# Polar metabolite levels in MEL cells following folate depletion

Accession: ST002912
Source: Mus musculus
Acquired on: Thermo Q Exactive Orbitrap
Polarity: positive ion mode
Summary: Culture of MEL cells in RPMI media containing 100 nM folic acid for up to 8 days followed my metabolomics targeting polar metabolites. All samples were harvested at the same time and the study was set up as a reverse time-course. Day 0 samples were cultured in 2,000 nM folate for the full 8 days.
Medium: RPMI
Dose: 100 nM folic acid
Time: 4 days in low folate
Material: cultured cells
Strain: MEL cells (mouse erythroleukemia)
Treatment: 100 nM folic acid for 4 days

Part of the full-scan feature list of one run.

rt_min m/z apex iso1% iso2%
4.13 251.077 2.8e5 - -
4.13 152.082 8.1e4 - -
4.13 157.097 7.5e4 - -
4.13 249.163 6.5e4 - -
4.13 211.169 5.6e4 - -
4.13 139.018 5.4e4 - -
4.15 157.170 1.8e5 - -
4.15 242.222 1.0e5 - -
4.15 153.051 5.5e4 - -
4.18 296.135 1.1e5 - -
4.18 74.060 7.2e4 - -
4.18 180.102 6.4e4 - -
4.20 248.160 5.8e5 - -
4.20 203.103 5.5e5 - -
4.20 258.108 4.6e5 13 -
4.20 112.050 2.6e5 - -
4.20 180.087 2.2e5 - -
4.20 336.326 9.1e4 - -
4.20 308.043 7.6e4 - -
4.20 288.082 6.2e4 - -
4.20 260.185 6.2e4 - -
4.20 162.076 5.7e4 - -
4.20 359.987 5.4e4 - -
4.23 216.196 5.7e4 - -
4.23 170.117 5.6e4 - -
4.23 275.233 5.5e4 - -
4.28 73.076 1.0e5 - -
4.28 155.118 7.1e4 - -
4.28 169.133 6.3e4 - -
4.30 180.065 5.1e5 - -
4.30 264.144 3.3e5 10 -
4.30 189.123 1.5e5 - -
4.30 349.208 1.0e5 - -
4.30 97.991 8.4e4 - -
4.30 333.129 6.6e4 - -
4.30 203.183 6.5e4 - -
4.30 193.159 5.3e4 - -
4.32 174.076 2.3e5 - -
4.32 219.134 1.0e5 - -
4.32 151.012 5.5e4 - -
4.35 178.053 5.3e4 - -
4.37 184.133 7.0e4 - -
4.37 114.055 6.7e4 - -
4.37 148.043 5.6e4 - -
4.40 191.048 5.4e5 - -
4.40 112.087 3.4e5 - -
4.40 140.082 3.2e5 - -
4.40 122.071 2.4e5 - -
4.40 137.082 2.3e5 - -
4.40 125.082 2.1e5 - -
4.40 154.097 1.8e5 - -
4.40 425.931 1.8e5 - -
4.40 179.093 1.7e5 - -
4.40 145.097 1.5e5 - -
4.40 163.098 1.5e5 - -
4.40 165.113 1.4e5 - -
4.40 207.124 1.3e5 - -
4.40 136.087 1.2e5 - -
4.40 149.082 1.2e5 - -
4.40 175.108 1.1e5 - -
4.40 170.092 1.1e5 - -
4.40 193.108 9.8e4 - -
4.40 181.108 9.2e4 - -
4.40 117.066 8.8e4 - -
4.40 167.093 8.0e4 - -
4.40 129.102 7.8e4 - -
4.40 246.133 7.7e4 - -
4.40 126.066 7.6e4 - -
4.40 218.103 6.6e4 - -
4.40 354.285 6.4e4 - -
4.40 189.114 6.4e4 - -
4.40 188.092 6.1e4 - -
4.40 172.097 6.0e4 - -
4.40 316.150 7.8e4 - -
4.42 230.140 1.6e5 - -
4.42 130.050 1.6e5 - -
4.42 291.172 1.4e5 - -
4.42 324.091 1.1e5 - -
4.42 260.160 8.1e4 - -
4.42 90.055 8.1e4 - -
4.42 137.065 7.2e4 - -
4.42 220.103 6.7e4 - -
4.42 306.300 6.4e4 - -
4.45 88.022 1.8e5 - -
4.45 223.107 9.3e4 - -
4.45 170.118 7.0e4 - -
4.45 550.629 6.2e4 - -
4.47 138.034 7.6e5 - -
4.47 290.153 7.0e5 - -
4.47 298.114 4.5e5 - -
4.47 152.057 2.9e5 - -
4.47 265.175 2.5e5 - -
4.47 112.076 6.5e4 - -
4.47 86.060 5.8e4 - -
4.49 176.038 6.6e4 - -
4.49 238.180 6.3e4 - -
4.50 299.118 6.2e4 - -
4.52 178.072 1.4e5 - -
4.52 173.128 6.2e4 - -
4.52 281.174 5.8e4 - -
4.57 196.083 3.3e5 - -
4.57 218.139 2.2e5 - -
4.57 246.114 1.5e5 - -
4.57 354.124 8.0e4 - -
4.57 156.138 7.7e4 - -
4.57 814.631 7.6e4 - -
4.57 174.998 6.9e4 - -
4.57 264.082 6.8e4 - -
4.59 291.156 1.1e5 - -
4.59 116.126 9.7e4 - -
4.59 148.025 8.9e4 - -
4.59 190.126 8.1e4 - -
4.59 152.082 7.9e4 - -
4.59 774.597 7.7e4 - -
4.59 296.045 6.6e4 - -
4.62 222.122 2.0e5 - -
4.62 117.080 1.6e5 - -
4.62 326.146 1.1e5 - -
4.62 70.065 7.5e4 - -
4.62 123.040 7.0e4 - -
4.62 176.038 5.6e4 - -
4.62 361.208 7.5e4 - -
4.62 368.153 7.3e4 - -
4.64 172.115 5.4e5 - -
4.64 210.134 3.2e5 - -
4.64 267.008 3.1e5 - -
4.64 118.082 2.4e5 - -
4.64 240.071 2.0e5 - -
4.64 146.118 1.6e5 - -
4.64 116.079 1.3e5 - -
4.64 282.150 1.2e5 - -
4.64 114.066 1.1e5 - -
4.64 206.066 8.5e4 - -
4.64 355.216 7.5e4 - -
4.64 257.153 7.3e4 - -
4.64 180.102 7.2e4 - -
4.64 178.053 7.1e4 - -
4.64 136.087 7.0e4 - -
4.64 84.508 5.9e4 - -
4.64 268.103 5.8e4 - -
4.64 253.979 5.7e4 - -
4.64 209.154 5.6e4 - -
4.64 266.091 5.4e4 - -
4.66 214.180 2.9e5 - -
4.66 202.107 2.8e5 - -
4.66 336.195 2.2e5 - -
4.66 139.067 2.0e5 - -
4.66 220.107 1.8e5 - -
4.66 162.998 1.7e5 - -
4.66 234.982 1.6e5 - -
4.66 184.097 1.0e5 - -
4.66 810.598 8.2e4 - -
4.66 98.096 8.0e4 - -
4.66 184.133 7.0e4 - -
4.66 168.065 6.8e4 - -
4.66 809.586 6.4e4 - -
4.66 231.206 5.6e4 - -
4.66 331.197 5.4e4 - -
4.69 242.158 5.3e5 - -
4.69 369.149 2.7e5 - -
4.69 216.142 2.2e5 - -
4.69 245.026 1.5e5 - -
4.69 183.168 8.2e4 - -
4.69 167.076 7.3e4 - -
4.69 250.956 6.3e4 - -
4.69 143.039 6.2e4 - -
4.69 274.201 5.8e4 - -
4.69 258.170 5.8e4 - -
4.69 308.185 5.6e4 - -
4.69 361.173 2.1e5 - -
4.71 334.113 2.6e5 16 -
4.71 277.199 1.3e5 - -
4.71 286.139 7.5e4 - -
4.71 117.090 6.9e4 - -
4.71 756.551 6.4e4 - -
4.71 208.170 6.1e4 - -
4.71 439.382 5.8e4 - -
4.72 454.419 6.2e4 - -
4.74 246.099 2.4e5 - -
4.74 100.112 7.5e4 - -
4.74 780.551 5.7e4 - -
4.76 353.120 3.6e5 - -
4.76 289.055 2.1e5 - -
4.76 212.164 1.2e5 - -
4.76 282.982 9.7e4 - -
4.76 156.077 6.8e4 - -
4.76 425.931 6.8e4 - -
4.76 340.211 5.9e4 - -
4.76 267.195 5.4e4 - -
4.78 234.077 3.4e5 - -
4.78 357.249 2.4e5 7 -
4.78 176.105 1.7e5 - -
4.78 313.143 1.6e5 - -
4.78 346.160 1.4e5 - -
4.78 328.173 1.1e5 - -
4.78 747.572 9.5e4 - -
4.78 400.243 7.6e4 - -
4.78 735.571 7.4e4 - -
4.78 242.175 6.9e4 - -
4.78 117.139 6.4e4 - -
